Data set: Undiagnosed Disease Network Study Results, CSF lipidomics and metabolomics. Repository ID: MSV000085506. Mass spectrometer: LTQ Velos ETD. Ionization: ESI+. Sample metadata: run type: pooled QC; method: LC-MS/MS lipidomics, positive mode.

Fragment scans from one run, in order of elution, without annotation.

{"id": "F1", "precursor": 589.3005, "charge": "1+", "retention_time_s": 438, "mzs": [102.084, 130.828, 144.183, 150.956, 158.172, 195.042, 267.163, 268.167, 285.174, 289.153, 321.050, 375.226, 384.925, 405.240, 408.160, 441.226], "intensities": [6, 6, 7, 6, 6, 29, 100, 18, 25, 9, 68, 6, 6, 81, 6, 6]}

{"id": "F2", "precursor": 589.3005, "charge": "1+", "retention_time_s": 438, "mzs": [267.225, 268.273, 289.214, 403.293, 405.197, 429.413, 458.669, 463.359, 467.371, 469.391, 471.402, 473.242, 526.532, 528.556, 529.430, 531.197, 532.179, 545.370, 546.207, 551.172, 553.471, 554.644, 557.381, 570.537, 571.437, 572.347, 579.997, 589.308], "intensities": [2, 2, 2, 2, 1, 1, 1, 2, 1, 1, 1, 2, 2, 2, 3, 100, 2, 2, 1, 4, 2, 1, 1, 3, 16, 1, 12, 56]}

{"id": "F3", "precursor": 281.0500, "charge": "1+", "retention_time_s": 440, "mzs": [81.115, 111.055, 123.162, 136.933, 147.165, 149.077, 150.136, 151.171, 155.120, 163.203, 165.206, 169.121, 179.207, 181.216, 185.153, 194.211, 204.187, 205.111, 206.174, 207.082, 211.085, 221.118, 239.290, 245.216, 263.254, 264.270, 265.003, 266.080], "intensities": [4, 7, 13, 8, 4, 5, 11, 10, 7, 7, 7, 10, 4, 6, 4, 5, 5, 7, 17, 54, 5, 13, 12, 35, 100, 15, 4, 5]}

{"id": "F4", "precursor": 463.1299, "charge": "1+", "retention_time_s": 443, "mzs": [137.855, 192.126, 210.223, 236.250, 239.134, 253.088, 305.230, 333.149, 339.733, 355.142, 362.413, 370.964, 395.185, 403.187, 404.191, 404.859, 405.696, 407.099, 416.483, 418.401, 419.248, 421.168, 427.266, 429.295, 433.404, 444.799, 445.446, 446.202], "intensities": [4, 6, 12, 3, 7, 8, 5, 3, 6, 4, 3, 6, 13, 42, 3, 6, 6, 100, 4, 3, 4, 3, 12, 4, 3, 39, 69, 36]}

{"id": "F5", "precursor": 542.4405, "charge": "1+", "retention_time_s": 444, "mzs": [215.110, 242.253, 260.176, 283.257, 283.987, 328.286, 514.547, 524.606], "intensities": [64, 1, 3, 100, 2, 2, 1, 2]}

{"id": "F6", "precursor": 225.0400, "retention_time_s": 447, "mzs": [103.062, 160.989, 166.958, 172.207, 207.031, 209.029, 211.008], "intensities": [1, 1, 3, 1, 3, 100, 12]}

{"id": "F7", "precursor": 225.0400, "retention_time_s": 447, "mzs": [123.109, 161.181, 165.106, 179.202, 189.008, 207.069, 208.034, 208.993, 209.927, 211.047, 212.880], "intensities": [3, 1, 2, 2, 2, 15, 5, 100, 1, 10, 1]}

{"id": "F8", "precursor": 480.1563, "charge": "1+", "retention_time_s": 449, "mzs": [124.112, 255.095, 420.259, 435.288, 463.167], "intensities": [31, 36, 100, 33, 82]}

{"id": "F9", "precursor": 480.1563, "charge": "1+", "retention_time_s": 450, "mzs": [252.891, 282.988, 296.293, 339.140, 379.090, 382.303, 394.737, 419.305, 420.292, 421.248, 422.238, 423.005, 423.996, 425.156, 433.282, 435.401, 438.932, 443.365, 444.207, 445.123, 447.468, 448.374, 461.379, 462.463, 463.247, 471.147, 471.868, 472.500], "intensities": [8, 6, 7, 7, 7, 6, 5, 15, 37, 33, 14, 9, 8, 9, 6, 6, 7, 8, 24, 9, 8, 7, 45, 76, 100, 6, 21, 10]}

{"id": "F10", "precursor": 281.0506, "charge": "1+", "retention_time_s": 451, "mzs": [69.076, 83.083, 135.142, 139.172, 150.089, 165.150, 166.216, 169.078, 197.200, 205.171, 206.083, 207.022, 211.131, 221.096, 222.208, 235.223, 238.187, 262.244, 263.259, 267.082, 268.220], "intensities": [10, 12, 13, 6, 8, 19, 6, 3, 8, 6, 45, 51, 2, 4, 3, 2, 8, 3, 100, 3, 2]}

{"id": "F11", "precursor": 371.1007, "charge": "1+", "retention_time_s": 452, "mzs": [132.077, 132.102, 149.045, 223.062, 250.984, 266.999, 268.979, 281.051, 285.010, 299.062, 339.039, 355.070], "intensities": [8, 11, 9, 1, 1, 100, 4, 12, 91, 5, 3, 95]}

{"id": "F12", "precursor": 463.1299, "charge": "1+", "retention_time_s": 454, "mzs": [163.075, 190.951, 209.095, 210.131, 211.151, 212.198, 235.982, 252.168, 349.241, 362.290, 363.255, 385.298, 395.176, 400.178, 401.293, 402.445, 403.266, 404.978, 407.101, 417.298, 425.356, 427.226, 428.224, 431.233, 443.333, 444.228, 445.314, 446.203], "intensities": [12, 4, 14, 10, 3, 3, 32, 4, 3, 4, 3, 5, 7, 6, 12, 23, 14, 4, 72, 5, 12, 14, 4, 3, 5, 23, 100, 20]}

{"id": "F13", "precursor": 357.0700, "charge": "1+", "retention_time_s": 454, "mzs": [91.904, 113.005, 115.087, 116.061, 266.998, 267.999, 268.996, 270.977, 285.010, 286.010, 287.007, 341.037, 357.068], "intensities": [1, 1, 2, 2, 15, 16, 40, 2, 13, 16, 38, 3, 100]}

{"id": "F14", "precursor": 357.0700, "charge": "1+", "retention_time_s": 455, "mzs": [153.042, 227.003, 233.234, 265.191, 266.981, 267.987, 268.982, 269.978, 271.000, 272.925, 282.280, 283.235, 285.011, 285.943, 286.997, 290.977, 296.144, 297.083, 298.920, 301.287, 314.172, 321.274, 325.309, 325.940, 339.114, 339.978, 341.156, 342.077], "intensities": [3, 3, 3, 32, 25, 25, 100, 5, 2, 4, 3, 22, 5, 3, 20, 2, 2, 8, 11, 6, 8, 3, 25, 2, 47, 19, 14, 4]}

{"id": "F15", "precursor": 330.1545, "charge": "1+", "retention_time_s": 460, "mzs": [101.110, 109.038, 123.097, 145.140, 148.131, 180.140, 186.037, 187.196, 207.087, 211.212, 232.124, 237.300, 246.222, 254.270, 258.156, 260.150, 268.293, 270.230, 271.015, 272.167, 273.082, 274.141, 288.226, 293.976, 302.096, 311.276, 312.334, 313.240], "intensities": [11, 8, 11, 35, 10, 19, 100, 10, 34, 15, 19, 17, 16, 18, 19, 31, 62, 63, 18, 21, 10, 89, 10, 11, 11, 37, 76, 16]}

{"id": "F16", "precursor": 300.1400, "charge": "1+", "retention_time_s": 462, "mzs": [90.044, 95.087, 109.117, 137.168, 155.104, 168.204, 169.178, 180.005, 199.029, 211.261, 212.101, 217.111, 225.099, 236.280, 239.982, 240.899, 242.167, 258.065, 264.260, 268.195, 269.000, 270.240, 281.276, 282.308, 283.256], "intensities": [100, 1, 2, 1, 1, 4, 2, 1, 2, 2, 1, 2, 2, 4, 4, 3, 1, 4, 2, 54, 2, 1, 6, 26, 9]}

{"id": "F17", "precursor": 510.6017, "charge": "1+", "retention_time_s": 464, "mzs": [133.084, 134.090, 136.106, 149.079, 150.085, 162.111, 163.117, 164.123, 190.083, 191.090, 191.112, 192.096, 192.117, 192.122, 193.102, 209.122, 210.129, 211.133, 255.232, 510.602], "intensities": [6, 5, 2, 1, 2, 9, 50, 31, 2, 41, 1, 100, 2, 2, 35, 3, 74, 3, 24, 1]}

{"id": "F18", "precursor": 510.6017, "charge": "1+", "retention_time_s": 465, "mzs": [133.035, 134.040, 149.099, 150.028, 162.156, 163.101, 164.127, 190.140, 191.094, 192.098, 193.094, 209.241, 210.109, 211.066, 255.220, 462.776, 490.555, 491.656, 492.692, 493.394], "intensities": [1, 1, 2, 3, 3, 12, 3, 1, 17, 39, 15, 8, 100, 7, 9, 4, 3, 40, 72, 43]}

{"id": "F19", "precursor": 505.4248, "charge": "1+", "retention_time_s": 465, "mzs": [131.113, 132.096, 146.111, 159.090, 160.098, 173.848, 188.071, 189.077, 202.104, 205.148, 206.103, 212.765, 237.176, 255.767, 333.843, 342.903, 353.286, 369.305, 371.163, 376.173, 385.176, 400.983, 411.209, 415.346, 432.240, 445.267, 459.560, 476.534], "intensities": [10, 29, 33, 15, 25, 8, 58, 56, 8, 100, 30, 7, 15, 7, 8, 8, 7, 22, 24, 19, 17, 17, 31, 59, 21, 18, 15, 13]}

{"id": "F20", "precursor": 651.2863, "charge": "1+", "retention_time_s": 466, "mzs": [124.999, 184.073, 185.077, 219.174, 251.086, 337.123, 425.227, 511.264], "intensities": [1, 100, 12, 68, 5, 6, 7, 6]}

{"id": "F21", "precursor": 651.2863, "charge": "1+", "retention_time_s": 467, "mzs": [184.022, 185.025, 203.083, 219.170, 251.096, 337.069, 351.066, 433.093, 511.213, 525.203, 525.850, 591.405, 593.115, 595.221, 608.462, 633.472], "intensities": [18, 2, 1, 13, 6, 57, 48, 2, 27, 100, 2, 1, 2, 3, 1, 1]}

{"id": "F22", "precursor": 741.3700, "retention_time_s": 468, "mzs": [91.937, 95.112, 206.094, 209.007, 251.086, 269.098, 321.128, 337.123, 340.122, 351.139, 425.227, 443.237, 464.931, 474.853, 484.866, 489.860, 495.270, 511.264, 525.279, 555.574, 558.396, 558.449, 631.763, 651.291, 659.287, 664.408, 700.240], "intensities": [1, 1, 1, 1, 34, 2, 11, 100, 1, 50, 56, 3, 1, 1, 1, 1, 12, 56, 60, 2, 1, 1, 1, 2, 34, 1, 2]}

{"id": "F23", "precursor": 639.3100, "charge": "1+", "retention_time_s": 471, "mzs": [337.024, 338.027, 339.029, 393.086, 394.090, 395.092, 470.122, 471.124, 525.182, 526.184, 527.186, 581.246, 582.246, 583.249, 639.312], "intensities": [3, 3, 2, 5, 9, 7, 2, 3, 2, 16, 30, 2, 25, 100, 15]}

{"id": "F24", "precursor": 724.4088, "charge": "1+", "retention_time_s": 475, "mzs": [184.139, 341.745, 405.709, 437.334, 439.404, 518.324, 536.168, 600.508, 637.668, 638.361, 647.576, 655.814, 656.543, 657.296, 659.348, 664.484, 665.631, 666.476, 668.313, 675.736, 681.182, 689.551, 690.459, 692.466, 702.343, 706.519, 707.552, 716.396], "intensities": [8, 7, 9, 6, 8, 13, 13, 5, 23, 100, 9, 6, 17, 8, 6, 5, 5, 12, 11, 22, 9, 7, 26, 5, 10, 13, 17, 10]}

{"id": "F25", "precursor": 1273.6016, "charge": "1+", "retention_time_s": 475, "mzs": [166.146, 193.859, 295.103, 337.024, 393.086, 469.118, 525.180, 526.168, 562.258, 581.243, 611.174, 619.575, 637.306, 785.100, 1015.820, 1125.007, 1169.435, 1190.885], "intensities": [1, 1, 2, 6, 11, 3, 34, 2, 1, 100, 1, 1, 22, 1, 1, 1, 2, 1]}

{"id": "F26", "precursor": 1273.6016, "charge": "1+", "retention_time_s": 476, "mzs": [469.091, 525.167, 581.215, 637.276, 637.894], "intensities": [2, 14, 40, 100, 2]}

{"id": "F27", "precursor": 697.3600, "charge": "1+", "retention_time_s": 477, "mzs": [378.812, 509.202, 573.363, 637.256, 638.318, 639.576, 641.220, 647.528, 659.320, 660.366, 667.277, 668.660, 679.624, 688.615], "intensities": [2, 1, 4, 100, 13, 1, 3, 1, 42, 10, 2, 2, 2, 13]}

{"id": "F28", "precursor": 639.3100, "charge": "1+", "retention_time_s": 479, "mzs": [337.025, 338.027, 339.029, 393.086, 394.090, 395.092, 470.121, 471.125, 525.179, 526.184, 527.186, 581.247, 582.246, 583.249, 639.311], "intensities": [3, 3, 2, 5, 9, 7, 2, 3, 2, 15, 30, 1, 23, 100, 15]}

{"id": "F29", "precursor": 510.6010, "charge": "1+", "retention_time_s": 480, "mzs": [133.084, 134.090, 136.106, 149.079, 150.085, 162.111, 163.117, 164.123, 165.128, 173.079, 184.074, 190.084, 191.090, 191.112, 192.096, 192.117, 192.122, 193.102, 194.106, 209.123, 210.129, 211.134, 491.588, 510.602], "intensities": [6, 5, 2, 1, 3, 10, 50, 31, 1, 1, 4, 2, 41, 2, 100, 2, 2, 37, 1, 3, 73, 3, 1, 2]}

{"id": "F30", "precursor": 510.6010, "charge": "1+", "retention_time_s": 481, "mzs": [133.031, 134.145, 149.108, 150.119, 151.115, 162.121, 163.105, 164.111, 184.063, 190.093, 191.086, 192.106, 193.078, 209.246, 210.105, 211.111, 389.458, 465.203, 490.583, 492.574, 493.552], "intensities": [2, 2, 2, 3, 1, 4, 13, 3, 3, 1, 18, 36, 14, 7, 100, 7, 2, 1, 4, 64, 2]}

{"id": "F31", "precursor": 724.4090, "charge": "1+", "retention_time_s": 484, "mzs": [232.232, 468.283, 472.758, 504.147, 507.552, 514.393, 517.877, 533.767, 598.339, 609.457, 611.119, 626.534, 628.492, 638.437, 639.420, 643.526, 650.199, 664.553, 665.376, 666.515, 674.456, 675.391, 678.604, 688.542, 690.673, 706.476, 707.493, 724.402], "intensities": [4, 4, 3, 3, 3, 3, 10, 3, 5, 3, 3, 3, 3, 9, 3, 3, 4, 8, 13, 13, 2, 5, 4, 3, 5, 25, 18, 100]}

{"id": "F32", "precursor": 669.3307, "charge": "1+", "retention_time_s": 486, "mzs": [175.016, 181.026, 189.031, 227.047, 231.078, 239.047, 241.062, 245.094, 257.058, 283.110, 284.113, 295.110, 297.125, 313.120, 314.124, 327.136, 339.172, 353.188, 369.183, 370.186, 383.198, 501.144, 557.207, 558.210, 613.269, 614.273, 669.332], "intensities": [1, 19, 3, 3, 1, 1, 2, 8, 2, 13, 1, 2, 2, 31, 4, 2, 3, 3, 100, 15, 3, 4, 53, 11, 88, 23, 40]}

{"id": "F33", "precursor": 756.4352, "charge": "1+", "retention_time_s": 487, "mzs": [103.869, 119.161, 181.862, 191.100, 219.822, 262.175, 369.182, 438.007, 482.285, 503.134, 557.204, 591.702, 599.230, 613.267, 631.681, 669.332], "intensities": [6, 6, 6, 7, 6, 6, 27, 6, 7, 6, 17, 6, 6, 71, 6, 100]}

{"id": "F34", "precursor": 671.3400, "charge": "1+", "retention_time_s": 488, "mzs": [181.026, 182.030, 183.030, 189.031, 227.047, 245.094, 246.097, 283.109, 284.113, 285.115, 313.120, 314.124, 315.126, 339.172, 369.183, 370.186, 371.188, 383.197, 384.201, 502.147, 503.151, 557.208, 558.210, 559.212, 613.267, 614.272, 615.276, 671.339], "intensities": [22, 6, 3, 3, 3, 7, 5, 9, 8, 3, 21, 20, 10, 2, 51, 77, 46, 2, 2, 3, 2, 9, 39, 46, 6, 57, 100, 58]}

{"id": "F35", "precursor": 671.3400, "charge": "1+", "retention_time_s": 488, "mzs": [369.250, 370.245, 557.391, 558.293, 559.271, 613.769, 614.384, 615.136], "intensities": [5, 6, 3, 7, 2, 28, 100, 33]}

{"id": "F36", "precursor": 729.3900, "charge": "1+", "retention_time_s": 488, "mzs": [111.878, 150.055, 171.974, 369.183, 370.186, 517.314, 525.153, 557.193, 558.207, 593.288, 613.266, 614.272, 615.275, 618.591, 630.027, 669.331, 670.335, 671.337], "intensities": [6, 6, 7, 28, 23, 7, 9, 12, 16, 6, 26, 91, 41, 9, 7, 15, 100, 54]}

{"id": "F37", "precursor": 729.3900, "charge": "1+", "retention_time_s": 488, "mzs": [669.377, 670.376, 671.350], "intensities": [20, 100, 22]}

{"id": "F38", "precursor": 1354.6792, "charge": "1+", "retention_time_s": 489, "mzs": [557.268, 613.264, 669.307, 686.330, 691.315, 1336.438, 1354.697], "intensities": [15, 18, 100, 27, 3, 11, 7]}

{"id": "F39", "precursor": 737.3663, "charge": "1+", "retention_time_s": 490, "mzs": [181.026, 245.094, 283.109, 313.120, 339.172, 353.189, 369.183, 383.198, 501.145, 557.207, 613.269, 669.332], "intensities": [6, 3, 5, 14, 2, 1, 63, 2, 2, 34, 100, 84]}

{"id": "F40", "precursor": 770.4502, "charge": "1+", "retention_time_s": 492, "mzs": [669.315, 670.408, 671.444], "intensities": [100, 3, 2]}

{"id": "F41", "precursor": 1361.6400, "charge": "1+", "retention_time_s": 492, "mzs": [111.026, 159.035, 198.828, 241.898, 483.516, 557.182, 598.255, 666.662, 691.313, 692.316, 693.321, 963.065, 993.456, 1063.662, 1103.198, 1203.145, 1332.148], "intensities": [6, 6, 6, 6, 7, 10, 7, 6, 59, 100, 61, 6, 11, 6, 6, 6, 5]}

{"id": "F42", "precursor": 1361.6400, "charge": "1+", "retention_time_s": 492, "mzs": [691.351, 692.332, 693.298], "intensities": [61, 100, 57]}

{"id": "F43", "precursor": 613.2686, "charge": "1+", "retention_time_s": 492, "mzs": [147.117, 175.016, 181.026, 182.030, 189.032, 227.048, 231.079, 239.048, 241.063, 245.094, 246.098, 257.058, 283.110, 284.113, 295.110, 297.126, 313.121, 314.124, 327.137, 339.173, 369.183, 370.187, 501.145, 502.148, 557.208, 558.211, 559.213, 613.271], "intensities": [3, 5, 49, 3, 14, 12, 3, 4, 5, 13, 2, 6, 25, 4, 2, 7, 100, 18, 7, 2, 98, 23, 10, 3, 61, 20, 2, 28]}

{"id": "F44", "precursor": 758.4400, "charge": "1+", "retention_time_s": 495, "mzs": [669.330, 670.341, 671.320], "intensities": [21, 100, 20]}

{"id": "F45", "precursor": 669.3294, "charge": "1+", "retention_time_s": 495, "mzs": [181.026, 189.031, 227.047, 231.078, 239.047, 241.062, 245.094, 257.057, 283.109, 295.109, 297.125, 313.120, 327.136, 339.172, 353.188, 369.183, 383.198, 501.144, 557.207, 613.269, 669.331], "intensities": [16, 3, 2, 1, 1, 1, 8, 1, 12, 1, 1, 30, 1, 3, 2, 100, 3, 4, 54, 96, 46]}

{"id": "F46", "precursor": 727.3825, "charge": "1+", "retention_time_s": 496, "mzs": [90.111, 94.949, 124.132, 125.876, 145.830, 148.905, 165.133, 256.280, 299.910, 313.119, 335.217, 369.183, 434.345, 557.208, 613.268, 669.331, 727.390], "intensities": [4, 4, 3, 4, 4, 5, 4, 4, 4, 7, 3, 35, 4, 16, 81, 100, 5]}

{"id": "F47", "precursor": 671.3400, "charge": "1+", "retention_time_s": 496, "mzs": [181.026, 182.029, 183.030, 189.031, 227.047, 245.094, 246.098, 283.109, 284.113, 285.117, 313.120, 314.123, 315.126, 340.174, 369.182, 370.186, 371.188, 383.200, 384.202, 502.145, 503.148, 557.206, 558.209, 559.212, 613.266, 614.272, 615.275, 671.338], "intensities": [24, 6, 3, 3, 3, 7, 4, 10, 9, 3, 21, 22, 9, 2, 57, 87, 46, 2, 3, 4, 2, 11, 43, 47, 8, 71, 100, 55]}

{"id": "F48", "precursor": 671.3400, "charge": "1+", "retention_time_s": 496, "mzs": [369.166, 370.156, 371.164, 557.185, 558.178, 559.147, 613.436, 614.275, 615.165, 615.984], "intensities": [5, 7, 2, 2, 7, 5, 17, 100, 90, 1]}

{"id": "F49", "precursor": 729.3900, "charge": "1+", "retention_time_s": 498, "mzs": [669.350, 670.352, 671.341, 729.387], "intensities": [17, 100, 45, 2]}

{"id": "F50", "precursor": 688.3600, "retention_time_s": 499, "mzs": [96.987, 126.894, 135.092, 184.074, 204.882, 307.030, 311.239, 428.213, 486.873, 608.176, 613.255], "intensities": [43, 35, 36, 100, 31, 45, 35, 37, 37, 43, 45]}

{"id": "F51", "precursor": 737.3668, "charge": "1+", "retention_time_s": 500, "mzs": [181.026, 189.030, 227.046, 245.094, 283.109, 297.126, 313.120, 339.173, 353.187, 369.183, 383.199, 501.143, 557.207, 613.269, 669.331], "intensities": [8, 1, 1, 4, 6, 1, 16, 2, 1, 68, 3, 2, 41, 100, 76]}
